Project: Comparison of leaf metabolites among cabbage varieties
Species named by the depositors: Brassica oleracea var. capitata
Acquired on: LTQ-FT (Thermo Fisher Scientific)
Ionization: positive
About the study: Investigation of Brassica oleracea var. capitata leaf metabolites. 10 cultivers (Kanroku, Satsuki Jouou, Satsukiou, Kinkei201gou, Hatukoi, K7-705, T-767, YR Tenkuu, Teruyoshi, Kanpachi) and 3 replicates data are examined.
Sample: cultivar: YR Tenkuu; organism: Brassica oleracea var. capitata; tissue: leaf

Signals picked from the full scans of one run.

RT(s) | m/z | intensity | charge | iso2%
1363 | 198.185 | 1.4e4 | - | -
1363 | 469.106 | 1.0e4 | - | -
1363 | 391.284 | 8.9e3 | - | -
1363 | 1102.621 | 8.0e3 | - | -
1363 | 378.017 | 5.5e3 | - | -
1365 | 493.117 | 1.6e4 | - | -
1366 | 308.000 | 1.6e4 | - | -
1366 | 811.901 | 1.3e4 | - | -
1368 | 1118.764 | 8.2e3 | - | -
1368 | 381.026 | 7.0e3 | - | -
1368 | 235.173 | 6.9e3 | - | -
1370 | 470.356 | 2.5e4 | - | -
1370 | 224.185 | 1.6e4 | - | -
1370 | 812.419 | 1.4e4 | - | -
1373 | 781.329 | 2.7e4 | - | -
1375 | 551.853 | 1.5e4 | - | -
1377 | 198.185 | 9.0e3 | - | -
1378 | 411.139 | 4.0e4 | - | -
1378 | 683.124 | 1.0e4 | - | -
1378 | 914.320 | 9.5e3 | 1 | -
1380 | 1495.764 | 1.3e4 | - | -
1380 | 610.295 | 1.1e4 | - | -
1382 | 324.127 | 2.3e4 | - | -
1382 | 249.206 | 2.0e4 | - | -
1382 | 239.212 | 9.8e3 | - | -
1382 | 610.305 | 8.0e3 | - | -
1384 | 225.148 | 3.1e4 | - | -
1384 | 540.927 | 6.9e3 | - | -
1387 | 320.113 | 2.3e4 | - | -
1387 | 727.259 | 2.2e4 | - | -
1387 | 223.544 | 1.2e4 | - | -
1387 | 355.150 | 1.1e4 | - | -
1389 | 382.029 | 2.2e4 | - | -
1393 | 607.264 | 1.1e4 | - | -
1393 | 1124.604 | 6.4e3 | - | -
1395 | 540.604 | 1.1e4 | - | -
1396 | 551.851 | 1.4e4 | - | -
1396 | 1118.763 | 8.3e3 | - | -
1396 | 235.173 | 6.1e3 | - | -
1398 | 353.132 | 3.7e4 | - | -
